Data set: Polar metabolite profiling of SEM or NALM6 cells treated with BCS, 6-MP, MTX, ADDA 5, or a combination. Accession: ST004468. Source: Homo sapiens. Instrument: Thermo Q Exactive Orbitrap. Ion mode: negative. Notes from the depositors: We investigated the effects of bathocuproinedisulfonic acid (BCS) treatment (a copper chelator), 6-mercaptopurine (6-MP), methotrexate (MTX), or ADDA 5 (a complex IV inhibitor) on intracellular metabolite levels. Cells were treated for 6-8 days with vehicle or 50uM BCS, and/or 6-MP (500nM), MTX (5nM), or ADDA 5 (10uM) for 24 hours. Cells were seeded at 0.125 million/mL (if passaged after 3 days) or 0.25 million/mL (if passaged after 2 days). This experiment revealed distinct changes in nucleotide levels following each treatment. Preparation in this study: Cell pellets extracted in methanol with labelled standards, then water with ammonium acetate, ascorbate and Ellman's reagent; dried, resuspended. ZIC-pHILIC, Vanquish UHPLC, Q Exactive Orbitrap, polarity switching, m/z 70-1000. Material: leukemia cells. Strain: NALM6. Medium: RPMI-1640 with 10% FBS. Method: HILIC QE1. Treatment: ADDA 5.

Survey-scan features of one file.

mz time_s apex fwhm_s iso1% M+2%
365.018 587 4.3e5 4 - -
319.079 587 4.1e5 5 - -
341.994 587 4.1e5 4 - -
339.058 587 4.0e5 5 - -
174.017 590 1.5e6 5 - -
349.023 593 7.0e6 7 12 2
306.986 593 4.7e6 3 11 4
275.022 593 4.5e6 4 8 -
333.028 593 3.3e6 4 10 7
362.006 593 2.8e6 4 - -
392.017 593 2.7e6 5 - -
318.016 593 2.5e6 5 - -
351.038 593 1.9e6 7 - -
348.026 593 1.5e6 7 - -
227.961 593 1.2e6 5 - -
274.026 593 1.1e6 5 - -
247.027 593 1.0e6 5 - -
255.233 593 9.9e5 3 - -
245.972 593 9.0e5 4 - -
161.046 593 9.0e5 11 - -
382.966 593 8.4e5 5 - -
361.023 593 8.2e5 7 14 -
305.033 593 8.1e5 5 - -
332.032 593 7.2e5 7 - -
350.042 593 5.3e5 5 - -
365.018 593 5.2e5 5 - -
383.048 593 5.2e5 7 - -
293.176 593 5.0e5 4 - -
258.985 597 4.3e5 4 - -
294.084 597 4.0e5 8 - -
173.009 598 6.5e6 11 - -
101.025 598 4.0e6 13 - -
99.009 598 3.9e6 11 - -
110.025 598 3.3e6 11 - -
165.041 598 2.7e6 11 - -
100.041 598 1.9e6 13 - -
122.025 598 1.2e6 16 - -
83.014 598 1.1e6 13 - -
109.041 598 1.0e6 16 - -
146.046 598 9.8e5 11 - -
